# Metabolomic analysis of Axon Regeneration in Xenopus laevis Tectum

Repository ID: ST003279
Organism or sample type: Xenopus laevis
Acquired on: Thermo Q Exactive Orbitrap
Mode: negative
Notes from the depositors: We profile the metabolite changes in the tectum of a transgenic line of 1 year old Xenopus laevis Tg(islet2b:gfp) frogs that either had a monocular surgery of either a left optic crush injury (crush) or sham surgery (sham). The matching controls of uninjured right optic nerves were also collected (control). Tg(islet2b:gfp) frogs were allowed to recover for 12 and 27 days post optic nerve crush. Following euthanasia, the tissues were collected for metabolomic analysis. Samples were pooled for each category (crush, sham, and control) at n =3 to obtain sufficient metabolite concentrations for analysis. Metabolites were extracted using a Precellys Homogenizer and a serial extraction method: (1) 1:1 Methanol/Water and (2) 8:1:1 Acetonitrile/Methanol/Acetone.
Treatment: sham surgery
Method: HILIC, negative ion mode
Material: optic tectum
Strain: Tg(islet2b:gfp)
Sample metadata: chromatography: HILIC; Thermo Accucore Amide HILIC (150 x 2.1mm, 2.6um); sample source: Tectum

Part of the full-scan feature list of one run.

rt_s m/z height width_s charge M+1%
108 191.855 2.9e4 5 - -
108 138.859 2.4e4 4 - -
108 180.899 2.3e4 4 - -
108 93.007 1.6e4 4 - -
108 177.865 8.2e3 10 - -
108 243.899 4.6e3 4 - -
108 171.831 3.6e3 24 - -
110 137.008 4.3e4 5 - -
110 180.972 4.0e4 5 - -
110 68.994 2.1e4 6 - -
110 129.975 1.2e4 6 - -
110 189.931 9.9e3 6 - -
110 332.922 9.7e3 9 - -
110 169.833 8.0e3 29 - -
110 238.932 3.1e3 14 - -
110 246.805 2.6e3 18 - -
110 280.909 2.1e3 12 - -
110 87.731 1.8e3 25 - -
110 112.997 1.4e3 8 - -
110 536.885 1.4e3 4 - -
111 194.855 2.3e3 30 - -
112 225.796 2.7e4 8 1 19
112 176.817 2.2e4 4 - -
112 384.936 8.4e3 7 - -
112 452.923 3.4e3 7 - -
112 520.911 2.5e3 6 - -
112 275.824 2.1e3 9 - -
112 139.896 1.7e3 15 - -
112 206.921 1.4e3 7 - -
113 114.016 1.8e4 9 - -
113 152.925 3.9e3 8 - -
113 244.807 2.6e3 14 - -
113 87.730 1.7e3 45 - -
114 157.872 3.9e4 8 - -
114 186.001 3.8e4 5 - -
114 185.865 3.7e4 4 - -
114 172.867 3.5e4 4 - -
114 107.993 3.5e4 3 - -
114 209.833 3.5e4 4 - -
114 68.994 3.5e4 6 - -
114 248.961 3.3e4 8 - -
114 148.007 3.2e4 5 - -
114 82.971 3.1e4 5 - -
114 178.977 2.9e4 12 - -
114 146.938 2.6e4 4 - -
114 135.970 2.4e4 4 - -
114 191.000 2.3e4 5 - -
114 259.816 2.2e4 5 - -
114 164.004 2.2e4 16 - -
114 157.870 2.2e4 8 - -
114 186.103 2.1e4 5 - -
114 142.896 2.1e4 8 - -
114 224.803 1.9e4 4 - -
114 159.878 1.9e4 4 - -
114 182.896 1.9e4 4 - -
114 141.867 1.8e4 8 - -
114 214.135 1.8e4 4 1 15
114 218.817 1.7e4 8 - -
114 307.961 1.6e4 5 - -
114 328.128 1.6e4 7 - -
114 316.948 1.6e4 8 - -
114 123.901 1.6e4 8 - -
114 256.050 1.5e4 6 - -
114 305.964 1.5e4 8 - -
114 220.814 1.5e4 8 - -
114 200.119 1.5e4 4 - -
114 161.875 1.4e4 3 - -
114 196.947 1.4e4 5 - -
114 231.932 1.4e4 4 - -
114 300.097 1.3e4 5 - -
114 235.926 1.3e4 4 - -
114 381.160 1.2e4 4 - -
114 264.935 1.2e4 4 - -
114 102.956 1.1e4 4 - -
114 138.005 1.1e4 6 - -
114 192.928 1.1e4 4 - -
114 126.880 1.1e4 8 - -
114 105.959 1.0e4 9 - -
114 179.902 1.0e4 7 - -
114 146.965 1.0e4 5 - -
114 169.873 1.0e4 5 - -
114 194.988 9.8e3 23 - -
114 173.084 9.5e3 4 - -
114 167.836 9.1e3 12 - -
114 143.864 8.8e3 8 - -
114 144.894 8.6e3 8 - -
114 277.131 8.6e3 6 - -
114 226.824 8.5e3 9 - -
114 128.877 8.3e3 4 - -
114 238.858 7.9e3 9 - -
114 258.916 7.5e3 8 - -
114 212.884 7.3e3 9 - -
114 119.946 7.2e3 5 - -
114 249.099 7.1e3 5 - -
114 326.830 7.1e3 3 - -
114 125.899 7.0e3 7 - -
114 325.185 7.0e3 8 - -
114 309.958 6.8e3 3 - -
114 177.844 6.8e3 5 - -
114 203.844 6.7e3 4 - -
114 263.115 6.7e3 5 - -
114 171.870 6.6e3 6 - -
114 159.844 6.4e3 3 - -
114 179.862 5.9e3 15 - -
114 144.893 5.9e3 8 - -
114 287.078 5.8e3 4 - -
114 163.846 5.6e3 6 - -
114 179.841 5.4e3 5 - -
114 199.886 5.3e3 7 - -
114 178.880 5.2e3 6 - -
114 159.859 5.2e3 7 - -
114 240.855 5.2e3 8 - -
114 311.169 5.2e3 4 - -
114 199.799 5.1e3 10 - -
114 236.081 5.0e3 8 - -
114 298.943 5.0e3 28 - -
114 145.941 4.8e3 6 - -
114 174.864 4.7e3 9 - -
114 217.865 4.7e3 12 - -
114 186.864 4.6e3 8 - -
114 211.831 4.6e3 5 - -
114 168.875 4.5e3 3 - -
114 316.801 4.5e3 9 - -
114 98.906 4.5e3 17 - -
114 253.827 4.4e3 12 - -
114 339.200 4.4e3 8 - -
114 108.935 4.3e3 8 - -
114 130.957 4.1e3 4 - -
114 181.899 4.0e3 7 - -
114 232.109 4.0e3 5 - -
114 118.013 4.0e3 3 - -
114 210.884 4.0e3 9 - -
114 260.141 3.8e3 5 - -
114 181.837 3.8e3 7 - -
114 258.819 3.8e3 5 - -
114 194.924 3.8e3 5 - -
114 234.761 3.8e3 6 - -
114 439.685 3.8e3 5 - -
114 104.953 3.6e3 8 - -
114 372.130 3.5e3 6 - -
114 182.988 3.5e3 7 - -
114 145.949 3.5e3 14 - -
114 297.153 3.3e3 13 - -
114 441.682 3.2e3 4 - -
114 267.953 3.1e3 12 - -
114 259.001 3.0e3 9 - -
114 182.899 2.9e3 7 - -
114 400.910 2.9e3 18 - -
114 789.593 2.9e3 8 - -
114 154.923 2.9e3 8 - -
114 306.773 2.8e3 10 - -
114 308.770 2.7e3 8 - -
114 116.927 2.7e3 20 - -
114 265.951 2.6e3 8 - -
114 181.860 2.6e3 6 - -
114 117.018 2.6e3 8 - -
114 256.822 2.6e3 6 - -
114 183.848 2.6e3 8 - -
114 213.982 2.5e3 38 - -
114 306.920 2.5e3 12 - -
114 100.904 2.5e3 22 - -
114 265.148 2.5e3 10 - -
114 126.935 2.5e3 9 - -
114 125.872 2.4e3 3 - -
114 87.734 2.3e3 13 - -
114 245.947 2.2e3 7 - -
114 91.876 2.2e3 20 - -
114 518.075 2.0e3 5 - -
114 131.035 1.8e3 9 - -
114 100.903 1.8e3 12 - -
114 498.784 1.7e3 18 - -
115 148.952 3.9e3 16 - -
115 331.656 1.3e3 8 - -
116 87.732 1.5e3 26 - -
117 134.046 2.9e3 6 - -
117 80.916 2.9e3 7 - -
117 189.892 1.5e3 4 - -
119 92.006 3.5e4 4 - -
119 82.953 1.6e4 4 - -
119 269.746 3.1e3 13 - -
120 190.928 4.3e4 4 - -
120 204.791 3.8e4 4 - -
120 126.921 2.4e4 4 - -
120 180.899 2.4e4 4 - -
120 180.813 2.2e4 4 - -
120 255.822 2.2e4 4 - -
120 257.819 2.2e4 4 - -
120 80.916 1.9e4 3 - -
120 142.896 1.4e4 4 - -
120 160.843 1.4e4 4 - -
120 144.991 1.3e4 21 - -
120 237.765 9.8e3 16 - -
120 259.817 7.3e3 4 - -
120 179.902 5.6e3 4 - -
120 267.748 4.8e3 13 - -
120 134.046 4.4e3 4 - -
120 203.844 4.2e3 4 - -
120 199.823 3.8e3 4 - -
120 235.805 3.5e3 4 - -
120 265.750 2.9e3 20 - -
120 187.894 2.8e3 17 - -
120 244.756 2.7e3 4 - -
120 188.844 2.0e3 16 - -
120 337.082 1.3e3 7 - -
120 179.980 1.3e3 20 - -
122 197.814 2.3e3 7 - -
124 190.928 3.8e4 5 - -
124 134.046 1.9e4 4 - -
124 283.710 1.1e4 10 - -
124 289.703 8.8e3 12 - -
124 173.084 5.1e3 10 - -
124 247.750 4.8e3 10 - -
124 251.787 4.2e3 14 - -
124 325.185 4.1e3 18 - -
124 159.844 3.7e3 24 - -
124 87.727 2.1e3 41 - -
125 126.921 2.0e4 4 - -
125 135.970 1.5e4 5 - -
125 194.988 7.3e3 4 - -
125 87.733 1.8e3 32 - -
125 209.004 1.5e3 7 - -
126 78.918 2.1e4 10 - -
126 102.956 7.1e3 3 - -
126 90.994 2.9e3 15 - -
126 195.816 2.1e3 6 - -
126 144.923 1.7e3 28 - -
127 245.752 3.3e4 17 - -
127 68.994 2.9e4 13 - -
127 285.708 2.7e4 12 - -
127 287.706 2.1e4 16 - -
127 242.758 3.8e3 17 - -
127 231.071 1.9e3 19 - -
127 329.658 1.3e3 21 - -
128 162.982 4.4e4 23 - -
128 244.985 2.9e4 96 - -
128 186.001 1.3e4 7 - -
128 344.979 1.1e4 90 - -
128 301.770 4.8e3 12 - -
128 197.803 3.0e3 9 - -
128 518.075 2.0e3 14 - -
128 634.748 1.3e3 8 - -
129 126.921 3.1e4 4 - -
129 93.007 2.9e4 4 - -
129 82.953 2.9e4 4 - -
129 80.916 2.6e4 6 - -
129 128.959 1.9e4 6 - -
129 118.930 3.0e3 21 - -
129 104.953 2.7e3 18 - -
129 81.977 2.6e3 6 - -
129 107.985 2.0e3 15 - -
129 186.846 1.8e3 10 - -
129 98.948 1.5e3 13 - -
129 75.007 1.4e3 10 - -
129 154.923 1.3e3 7 - -
129 121.943 1.3e3 13 - -
129 133.991 1.3e3 9 - -
129 87.734 1.2e3 34 - -
131 212.979 4.2e4 77 - -
131 134.046 3.4e4 8 1 5
131 164.004 2.1e4 6 - -
131 194.988 9.9e3 26 - -
131 168.989 8.9e3 30 - -
131 138.005 8.7e3 15 - -
131 197.042 4.4e3 18 - -
131 594.323 2.4e3 25 - -
131 245.989 2.0e3 39 - -
131 362.970 1.9e3 50 - -
133 170.870 4.5e4 4 - -
133 222.765 4.3e4 13 - -
133 252.014 4.3e4 12 1 9
133 148.007 4.3e4 8 - -
133 208.786 4.2e4 4 - -
133 139.001 4.0e4 6 - -
133 224.763 3.8e4 4 - -
133 255.822 3.8e4 12 - -
133 257.819 3.7e4 13 - -
133 180.972 3.6e4 7 - -
133 137.008 3.3e4 8 - -
133 135.970 3.2e4 4 - -
133 146.938 3.2e4 4 - -
133 126.921 3.2e4 3 - -
133 158.846 3.2e4 4 - -
133 124.923 3.0e4 12 - -
133 172.867 2.9e4 4 - -
133 107.993 2.9e4 4 - -
133 186.001 2.9e4 3 - -
133 180.813 2.9e4 4 - -
133 136.861 2.8e4 4 - -
133 180.812 2.7e4 4 - -
133 214.880 2.7e4 4 - -
133 248.961 2.3e4 8 - -
133 231.810 2.3e4 4 - -
133 233.808 2.2e4 4 - -
133 235.926 2.0e4 4 - -
133 189.931 2.0e4 4 - -
133 220.767 2.0e4 13 - -
133 182.810 1.9e4 4 - -
133 182.896 1.8e4 4 - -
133 186.103 1.6e4 5 - -
133 170.023 1.5e4 9 - -
133 136.909 1.5e4 4 - -
133 214.135 1.5e4 9 - -
133 185.865 1.4e4 4 - -
133 138.859 1.4e4 4 - -
133 300.097 1.2e4 8 1 10
133 328.128 1.2e4 14 - -
133 259.816 1.2e4 12 - -
133 161.842 1.2e4 12 - -
133 316.948 1.2e4 7 - -
133 129.975 1.1e4 7 - -
133 196.947 1.1e4 7 - -
133 381.160 1.0e4 12 - -
133 163.839 1.0e4 4 - -
133 231.932 1.0e4 12 - -
133 123.901 9.6e3 4 - -
133 206.013 9.3e3 12 - -
133 258.916 9.0e3 4 - -
133 179.902 8.9e3 4 - -
133 336.859 8.7e3 7 - -
133 188.933 8.7e3 6 - -
133 216.877 8.6e3 5 - -
133 226.761 8.5e3 12 - -
133 126.880 8.4e3 4 - -
133 250.739 8.3e3 14 - -
133 159.878 8.0e3 5 - -
133 264.935 8.0e3 12 - -
133 314.113 7.6e3 9 1 16
133 197.889 7.5e3 6 - -
133 141.867 7.2e3 7 - -
133 248.040 6.8e3 8 - -
133 128.877 6.7e3 4 - -
133 225.897 6.6e3 6 - -
133 277.131 6.6e3 12 - -
133 249.099 6.4e3 6 - -
133 210.783 6.3e3 4 - -
133 235.805 6.3e3 5 - -
133 231.946 6.2e3 10 - -
133 422.231 6.1e3 12 - -
133 169.873 6.0e3 9 - -
133 384.936 5.9e3 8 - -
133 201.821 5.8e3 13 - -
133 238.858 5.7e3 6 - -
133 326.830 5.7e3 6 - -
133 248.887 5.7e3 8 - -
133 173.084 5.7e3 4 - -
133 228.994 5.4e3 5 - -
133 222.080 5.0e3 18 - -
133 252.737 4.9e3 12 - -
133 248.741 4.8e3 4 - -
133 321.103 4.7e3 6 - -
133 161.875 4.7e3 4 - -
133 181.899 4.6e3 6 - -
133 332.922 4.5e3 9 - -
133 265.851 4.3e3 6 - -
133 174.864 4.2e3 5 - -
133 118.004 4.2e3 13 - -
133 214.820 4.2e3 8 - -
133 202.796 4.2e3 6 - -
133 191.928 4.0e3 14 - -
133 180.052 4.0e3 10 - -
133 250.112 4.0e3 21 - -
133 236.096 3.9e3 19 - -
133 263.115 3.9e3 18 - -
133 156.056 3.8e3 7 - -
133 216.818 3.7e3 4 - -
133 190.004 3.4e3 19 - -
133 303.767 3.4e3 20 - -
133 311.169 3.3e3 16 - -
133 194.924 3.2e3 6 - -
133 117.018 3.1e3 8 - -
133 267.848 3.1e3 10 - -
133 249.789 3.0e3 23 - -
133 383.158 2.9e3 14 - -
133 408.180 2.8e3 4 - -
133 240.855 2.8e3 15 - -
133 316.802 2.7e3 15 - -
133 168.875 2.6e3 15 - -
133 182.899 2.6e3 16 - -
133 169.849 2.6e3 7 - -
133 183.848 2.6e3 8 - -
133 115.003 2.5e3 25 - -
133 253.784 2.3e3 22 - -
133 121.003 2.3e3 13 - -
133 834.509 2.2e3 16 - -
133 400.910 2.2e3 18 - -
133 179.840 2.2e3 12 - -
133 427.108 2.2e3 16 - -
133 425.110 2.2e3 15 - -
133 309.067 2.0e3 10 - -
133 275.880 1.8e3 9 - -
133 145.949 1.8e3 5 - -
133 267.953 1.8e3 16 - -
133 459.177 1.6e3 6 - -
133 201.122 1.5e3 15 - -
133 423.223 1.4e3 9 - -
133 87.735 1.1e3 13 - -
134 118.014 4.3e3 16 - -
134 789.553 1.9e3 14 - -
135 352.073 1.5e4 5 1 16
135 148.952 5.9e3 5 - -
